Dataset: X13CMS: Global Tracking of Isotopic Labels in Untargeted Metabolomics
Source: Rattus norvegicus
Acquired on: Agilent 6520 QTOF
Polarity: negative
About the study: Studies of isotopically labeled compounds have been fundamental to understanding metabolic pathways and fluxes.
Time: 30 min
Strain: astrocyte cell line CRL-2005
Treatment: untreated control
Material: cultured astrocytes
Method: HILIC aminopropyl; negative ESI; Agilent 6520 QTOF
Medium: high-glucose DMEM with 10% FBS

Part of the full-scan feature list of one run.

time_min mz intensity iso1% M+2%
20.04 319.938 2.6e3 - -
20.06 894.716 4.7e3 - -
20.06 616.714 3.8e3 - -
20.06 725.725 3.3e3 - -
20.06 959.557 2.6e3 - -
20.06 753.782 2.6e3 - -
20.07 498.801 7.7e3 - -
20.07 1014.600 6.5e3 - -
20.07 98.967 3.2e3 - -
20.07 810.739 3.1e3 - -
20.09 128.036 1.1e4 - -
20.09 440.844 5.7e3 - -
20.09 674.666 4.9e3 - -
20.09 842.689 4.6e3 - -
20.09 900.669 3.7e3 - -
20.09 784.667 3.7e3 - -
20.09 753.708 2.8e3 - -
20.09 930.567 2.8e3 - -
20.10 894.709 4.4e3 - -
20.10 666.687 3.5e3 - -
20.10 667.765 2.9e3 - -
20.10 843.622 2.7e3 - -
20.10 263.978 2.7e3 - -
20.10 812.664 2.6e3 - -
20.12 261.052 7.9e3 - -
20.12 813.666 3.0e3 - -
20.12 727.714 2.7e3 - -
20.12 1188.473 2.5e3 - -
20.13 438.847 1.4e4 - -
20.13 670.679 1.3e4 - -
20.13 754.707 3.6e3 - -
20.13 872.608 2.9e3 - -
20.13 695.750 2.5e3 - -
20.15 610.724 1.2e4 - -
20.15 727.641 3.3e3 - -
20.15 935.483 3.0e3 - -
20.15 1018.529 2.9e3 - -
20.15 871.623 2.9e3 - -
20.15 814.653 2.7e3 - -
20.15 932.520 2.6e3 - -
20.15 500.798 2.5e3 - -
20.15 958.595 2.4e3 - -
20.16 215.031 1.2e4 - -
20.16 668.685 1.0e4 - -
20.16 757.625 4.0e3 - -
20.16 876.526 3.5e3 - -
20.18 672.673 1.0e4 - -
20.18 908.500 7.0e3 - -
20.18 758.619 4.5e3 - -
20.18 759.615 4.2e3 - -
20.18 960.512 3.3e3 - -
20.18 874.547 3.0e3 - -
20.20 612.720 1.3e4 13 65
20.20 728.639 1.3e4 41 89
20.20 492.810 1.1e4 - -
20.20 550.768 7.4e3 - -
20.20 732.621 6.3e3 - -
20.20 784.600 5.0e3 56 -
20.20 608.726 4.9e3 - -
20.21 178.049 1.3e4 - -
20.21 902.517 1.2e4 32 -
20.21 556.759 8.8e3 - -
20.21 846.551 7.2e3 - -
20.21 844.560 5.3e3 68 -
20.21 700.656 4.5e3 - -
20.21 907.493 2.9e3 - -
20.21 671.668 2.7e3 - -
20.23 786.598 1.0e4 51 97
20.23 962.471 5.9e3 58 -
20.23 847.519 3.5e3 - -
20.23 558.755 3.5e3 - -
20.23 910.485 3.4e3 - -
20.23 934.490 3.4e3 - -
20.23 901.581 2.5e3 - -
20.24 784.604 5.0e3 - -
20.24 877.485 3.3e3 - -
20.24 874.533 3.3e3 - -
20.24 933.495 3.2e3 - -
20.24 1076.414 3.0e3 - -
20.24 760.611 2.9e3 - -
20.26 906.505 1.2e4 - -
20.26 732.609 6.3e3 - -
20.26 900.525 5.8e3 - -
20.26 882.523 5.0e3 - -
20.26 1078.387 4.2e3 41 -
20.26 818.491 3.2e3 - -
20.26 960.484 3.1e3 93 -
20.27 1138.340 5.0e3 50 -
20.27 880.517 4.9e3 - -
20.27 884.522 4.6e3 - -
20.27 1082.367 4.0e3 - -
20.27 875.527 3.7e3 - -
20.27 886.520 2.8e3 - -
20.27 992.453 2.6e3 87 -
20.29 726.645 8.0e3 - -
20.29 674.665 5.2e3 - -
20.29 1136.347 4.3e3 - -
20.29 1020.430 4.3e3 46 99
20.29 699.660 4.1e3 - -
20.29 701.632 3.7e3 - -
20.29 647.598 3.2e3 - -
20.29 1018.439 3.0e3 54 -
20.29 734.622 2.9e3 - -
20.29 852.449 2.7e3 - -
20.29 1134.360 2.6e3 - -
20.31 1080.379 5.1e3 - -
20.31 964.459 4.7e3 - -
20.31 849.470 4.5e3 - -
20.31 878.478 4.2e3 - -
20.31 706.554 2.8e3 - -
20.31 1084.365 2.5e3 - -
20.32 646.606 5.1e3 - -
20.32 787.577 4.8e3 - -
20.32 1140.331 4.3e3 - -
20.32 1142.326 3.5e3 - -
20.32 263.047 3.2e3 - -
20.32 966.405 2.9e3 - -
20.32 677.580 2.6e3 - -
20.32 1432.129 2.5e3 - -
20.34 733.546 5.3e3 - -
20.34 673.592 5.2e3 - -
20.34 850.463 4.6e3 75 -
20.34 819.488 4.4e3 - -
20.34 879.447 4.3e3 - -
20.34 1024.406 3.4e3 - -
20.34 966.422 3.1e3 - -
20.35 645.610 5.1e3 - -
20.35 644.611 4.9e3 - -
20.35 210.063 4.4e3 - -
20.35 907.447 3.5e3 - -
20.35 881.425 3.3e3 - -
20.37 674.583 6.0e3 - -
20.37 704.564 4.9e3 - -
20.37 882.501 4.7e3 - -
20.37 701.610 2.9e3 - -
20.37 965.418 2.5e3 - -
20.38 703.573 5.0e3 - -
20.38 675.585 4.9e3 - -
20.38 820.482 4.8e3 - -
20.38 643.621 3.9e3 - -
20.38 877.468 3.5e3 - -
20.38 910.437 3.3e3 - -
20.38 968.352 2.6e3 82 -
20.38 1112.289 2.6e3 94 87
20.40 909.416 3.8e3 - -
20.40 1084.341 2.5e3 - -
20.41 821.478 4.7e3 83 -
20.41 119.035 4.2e3 - -
20.41 878.444 3.9e3 - -
20.41 705.559 3.8e3 - -
20.41 350.802 2.5e3 - -
20.41 372.849 2.4e3 - -
20.43 702.572 4.6e3 - -
20.43 731.552 4.1e3 - -
20.45 174.087 9.8e3 - -
20.45 791.469 6.0e3 - -
20.45 907.427 3.6e3 - -
20.45 701.598 2.5e3 - -
20.46 676.579 4.3e3 - -
20.46 818.485 3.1e3 - -
20.46 881.409 3.1e3 - -
20.46 823.447 2.9e3 - -
20.46 967.362 2.6e3 - -
20.48 96.968 8.1e3 - -
20.48 793.467 4.4e3 - -
20.51 789.486 5.3e3 - -
20.51 647.600 3.3e3 - -
20.51 735.538 2.8e3 - -
20.52 852.410 3.4e3 - -
20.54 674.569 4.7e3 - -
20.56 790.441 7.3e3 - -
20.56 646.604 3.8e3 - -
20.56 682.497 2.7e3 - -
20.57 646.529 3.8e3 - -
20.59 912.356 2.9e3 - -
20.60 734.539 3.8e3 - -
20.60 823.429 2.9e3 - -
20.60 880.456 2.9e3 - -
20.60 911.358 2.5e3 - -
20.62 882.375 3.4e3 - -
20.62 740.455 2.5e3 - -
20.63 793.446 5.4e3 - -
20.63 822.452 3.1e3 - -
20.63 853.398 2.4e3 - -
20.65 705.484 2.8e3 - -
20.65 851.430 2.6e3 - -
20.66 737.460 4.3e3 - -
20.66 848.460 2.8e3 - -
20.66 143.021 2.8e3 - -
20.68 909.398 2.5e3 - -
20.68 971.300 2.4e3 - -
20.70 971.288 2.5e3 - -
20.71 854.376 4.3e3 - -
20.71 708.481 3.8e3 - -
20.71 674.556 3.6e3 - -
20.71 884.355 3.0e3 69 -
20.73 852.388 4.2e3 - -
20.73 786.560 3.1e3 - -
20.73 705.490 3.1e3 - -
20.73 822.440 2.7e3 - -
